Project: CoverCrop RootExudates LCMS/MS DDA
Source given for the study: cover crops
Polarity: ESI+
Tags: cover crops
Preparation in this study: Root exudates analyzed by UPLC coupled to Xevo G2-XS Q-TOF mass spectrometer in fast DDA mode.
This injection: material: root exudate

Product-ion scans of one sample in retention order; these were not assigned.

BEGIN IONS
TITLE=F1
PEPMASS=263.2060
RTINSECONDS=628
249.1514 29
249.0559 58
207.1114 48
207.0995 49
193.1009 63
180.9778 29
163.1553 33
148.1301 27
136.9344 46
136.9294 30
113.0993 40
109.1017 41
107.0846 40
105.0689 61
95.0871 100
91.0545 30
81.0691 72
77.0397 26
END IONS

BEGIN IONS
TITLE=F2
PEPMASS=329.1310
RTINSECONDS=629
270.1024 22
258.1915 15
248.2045 16
224.1417 13
213.0717 24
204.9947 18
186.0457 14
182.8639 14
178.1618 17
139.0145 20
139.0054 99
138.9959 28
129.0295 100
129.0160 29
118.0649 16
111.0117 56
111.0061 34
90.9828 13
END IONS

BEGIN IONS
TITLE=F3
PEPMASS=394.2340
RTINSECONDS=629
353.2021 6
313.2036 9
313.1574 5
312.1957 93
279.1478 5
241.1966 14
240.1874 12
239.1792 100
197.1329 13
194.0888 9
188.0758 5
183.0955 4
173.0813 6
171.1305 6
168.1080 6
156.0926 5
133.0833 6
111.0436 5
END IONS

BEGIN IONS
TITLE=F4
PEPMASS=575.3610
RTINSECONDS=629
564.6716 64
553.3157 40
505.3287 52
491.3441 100
476.9641 51
468.2990 47
462.2536 46
440.3770 42
436.3813 65
367.1974 48
361.1349 38
347.2582 77
294.1384 41
291.0132 49
257.0971 86
196.1353 44
114.0951 41
95.0888 47
END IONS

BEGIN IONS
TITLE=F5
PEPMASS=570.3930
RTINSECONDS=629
549.1110 35
507.2974 13
489.3353 20
461.8158 18
439.2528 23
439.2075 16
430.3314 16
423.2422 17
371.2321 17
300.7639 14
257.2552 13
239.0382 15
180.1118 14
172.1067 15
147.0616 26
133.0872 100
129.1024 14
103.0386 22
END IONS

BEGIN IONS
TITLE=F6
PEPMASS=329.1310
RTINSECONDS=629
314.1161 26
291.1433 38
265.1956 27
228.1945 47
225.1268 32
225.0201 25
192.1000 35
188.1420 25
162.9965 33
159.0991 28
147.1063 25
140.0152 33
139.0052 47
136.1198 25
134.1011 35
129.0251 100
129.0150 37
111.0112 79
END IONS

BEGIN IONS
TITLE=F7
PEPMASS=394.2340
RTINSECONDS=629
394.2288 49
353.2012 28
336.2509 14
321.1471 19
313.2082 100
313.1878 20
312.2005 97
295.1886 21
295.1397 51
294.2573 30
285.1923 17
241.1954 78
239.1787 60
185.1409 14
173.1390 32
158.1148 15
112.1090 22
107.0921 18
END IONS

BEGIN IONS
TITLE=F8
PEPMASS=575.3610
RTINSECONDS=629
558.4020 43
557.3904 42
557.3168 41
550.5880 65
526.3243 59
517.3700 100
502.7949 41
487.3857 88
461.2736 41
413.2998 36
335.2758 38
331.1255 37
323.1681 38
305.0950 43
286.1809 51
131.0630 40
124.1280 43
89.0607 47
END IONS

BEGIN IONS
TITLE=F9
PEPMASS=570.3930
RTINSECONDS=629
562.3538 38
554.4125 38
553.4110 60
553.2866 43
534.4930 48
466.1635 35
431.3234 78
371.2289 37
368.2140 45
223.1509 67
209.1690 39
191.0908 34
173.1305 50
134.0958 52
133.0877 99
103.0389 36
89.0632 100
87.0453 46
END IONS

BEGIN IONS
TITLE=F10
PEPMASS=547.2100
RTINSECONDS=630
529.3751 98
512.3022 69
467.2513 100
354.0747 47
275.0963 50
273.0590 76
END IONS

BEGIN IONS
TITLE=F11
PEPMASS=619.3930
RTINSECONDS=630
619.4006 100
599.9132 2
551.3401 3
544.4181 3
491.2625 2
476.3277 4
475.3636 2
353.0686 3
341.2698 2
341.2578 3
267.2175 2
265.0972 4
257.0783 2
209.1371 2
207.0684 4
207.0583 2
151.0823 2
87.0462 2
END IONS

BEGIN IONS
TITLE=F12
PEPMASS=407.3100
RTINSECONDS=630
372.2572 5
368.2017 6
367.2512 6
367.1977 100
367.1550 9
367.1352 7
285.0925 4
279.1596 5
255.0767 5
240.1352 4
173.1455 5
169.0590 4
133.0860 13
124.9375 15
123.1155 11
89.0648 5
89.0587 17
57.0731 8
END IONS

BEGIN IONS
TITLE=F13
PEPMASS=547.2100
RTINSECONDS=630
490.3660 100
255.1084 62
235.1013 61
145.1186 77
END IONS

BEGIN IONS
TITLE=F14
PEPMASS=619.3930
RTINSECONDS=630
601.1970 39
598.3718 29
576.4440 29
561.6422 66
533.2982 29
520.4137 33
421.2396 38
397.0759 34
389.1890 47
385.2671 36
376.1365 28
325.2050 100
267.1164 33
213.0924 32
207.0798 71
149.0308 36
149.0221 32
147.0683 43
END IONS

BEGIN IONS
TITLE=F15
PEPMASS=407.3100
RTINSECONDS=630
390.2964 6
390.2481 11
367.2177 34
367.1942 100
343.2870 11
279.1542 10
255.0698 20
207.2120 6
187.0380 12
142.9485 5
139.0310 7
133.0934 14
133.0862 14
124.9372 32
121.0255 7
113.1401 12
89.0611 8
71.0846 6
END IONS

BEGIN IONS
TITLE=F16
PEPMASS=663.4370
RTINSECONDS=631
628.6824 35
621.3823 26
547.2297 42
541.3066 29
529.2408 29
505.3045 30
449.2589 29
428.3060 25
409.7693 24
368.2179 32
361.2162 27
358.2170 30
290.1711 28
217.1273 24
192.1048 36
177.1052 25
174.1062 59
112.1185 100
END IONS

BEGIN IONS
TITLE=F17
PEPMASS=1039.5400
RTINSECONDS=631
1039.5266 100
997.7356 2
874.9887 1
638.0273 2
532.2791 6
532.2548 3
531.2595 51
87.0430 1
END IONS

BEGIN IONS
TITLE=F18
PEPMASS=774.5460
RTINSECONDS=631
725.8092 3
693.3595 3
649.9579 4
575.2523 3
506.2447 4
503.1796 3
473.3444 3
423.3217 4
401.1407 3
275.1782 6
217.1532 4
217.1404 10
175.1347 5
159.1064 5
115.0665 3
102.0628 5
101.0600 100
89.0663 4
END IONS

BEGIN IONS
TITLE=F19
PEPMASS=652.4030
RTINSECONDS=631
652.4033 5
512.4023 21
511.3989 100
273.1711 3
255.1684 2
255.1563 3
199.1327 4
END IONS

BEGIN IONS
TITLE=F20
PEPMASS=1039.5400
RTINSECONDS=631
1039.5260 100
931.3112 2
532.2574 11
531.2573 73
END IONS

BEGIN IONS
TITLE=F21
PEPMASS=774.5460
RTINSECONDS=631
774.5402 24
757.5325 5
709.3846 7
630.5048 5
591.3369 5
531.2805 5
519.3003 5
517.2676 7
344.8324 7
325.1837 11
291.2159 5
217.1411 39
175.1315 16
159.1423 7
159.1019 15
117.0987 5
115.0733 7
101.0600 100
END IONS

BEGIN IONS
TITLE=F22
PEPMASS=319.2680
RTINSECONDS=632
301.1823 39
273.1726 75
261.1529 47
205.1964 39
195.1322 38
190.0913 37
181.0018 44
165.1293 47
137.1307 48
133.1026 46
123.1169 37
121.0992 46
109.0998 100
109.0953 39
107.0768 57
97.1023 82
95.0859 87
81.0709 49
END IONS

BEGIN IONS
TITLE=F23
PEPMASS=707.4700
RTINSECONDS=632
690.2981 38
690.2121 35
641.8813 48
637.5277 70
636.4161 100
603.7598 43
597.2689 52
593.7211 36
499.2864 44
477.2352 48
434.3148 57
385.1837 76
385.1750 40
322.1377 44
265.1755 36
243.1069 46
208.1368 66
166.0952 56
END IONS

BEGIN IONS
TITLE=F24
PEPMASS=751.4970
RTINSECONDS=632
751.4863 100
736.7153 4
723.4268 3
714.6249 4
707.3860 6
681.1966 7
680.8929 4
666.1235 4
660.3666 3
659.4498 4
634.0911 5
531.2822 8
520.2332 7
454.2803 3
362.2786 4
303.1915 5
266.1801 4
98.1032 4
END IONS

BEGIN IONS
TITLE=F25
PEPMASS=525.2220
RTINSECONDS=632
507.2770 4
485.1809 3
446.2946 19
445.2890 100
401.2619 15
401.2493 4
385.1750 5
357.2381 4
313.2125 5
301.2190 7
269.1802 4
247.0545 16
233.0698 9
199.1702 3
197.0442 4
189.0482 7
170.1528 3
133.0875 7
END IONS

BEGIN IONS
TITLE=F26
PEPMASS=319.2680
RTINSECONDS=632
302.3007 39
279.0999 48
273.1494 36
249.2314 39
245.2327 33
237.1193 51
237.0502 33
201.0464 34
189.1707 44
189.0730 34
135.0812 32
123.1136 92
95.0956 46
95.0826 61
93.0720 53
91.0553 57
79.0514 36
69.0703 100
END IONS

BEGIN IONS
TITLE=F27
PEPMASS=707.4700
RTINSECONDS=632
699.4464 65
668.2521 73
643.0732 44
620.9286 79
617.4384 63
549.1660 45
522.1252 49
521.2665 52
503.3777 44
483.4258 73
464.8450 55
417.1209 63
305.2359 59
257.1394 47
253.1727 100
201.1255 55
135.0885 51
131.1076 48
END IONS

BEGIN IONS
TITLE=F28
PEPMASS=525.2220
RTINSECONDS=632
517.3068 7
446.2900 9
445.2857 100
443.2672 4
409.2655 6
401.2732 14
401.2594 18
327.2057 8
318.2883 4
301.2331 5
301.2151 12
247.0553 14
177.1131 8
133.0909 7
133.0831 8
120.0659 4
111.1221 5
89.0617 11
END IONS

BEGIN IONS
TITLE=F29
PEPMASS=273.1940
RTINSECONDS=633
260.1540 49
259.1423 100
246.1214 61
245.0907 60
244.1115 55
217.1671 76
199.1506 63
189.1270 76
161.1277 63
137.9676 57
135.0977 57
134.1123 76
124.0883 48
117.8864 57
91.0596 46
84.9673 63
71.0828 78
57.0737 70
END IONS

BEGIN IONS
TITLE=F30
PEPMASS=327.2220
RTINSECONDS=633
310.1856 65
287.2500 71
244.1753 40
243.1704 56
236.1536 44
227.0974 82
226.8736 47
183.1243 58
177.1757 65
159.0026 40
151.0602 40
150.0874 51
133.1078 45
125.1310 52
87.0451 51
84.0885 47
57.0766 77
57.0694 100
END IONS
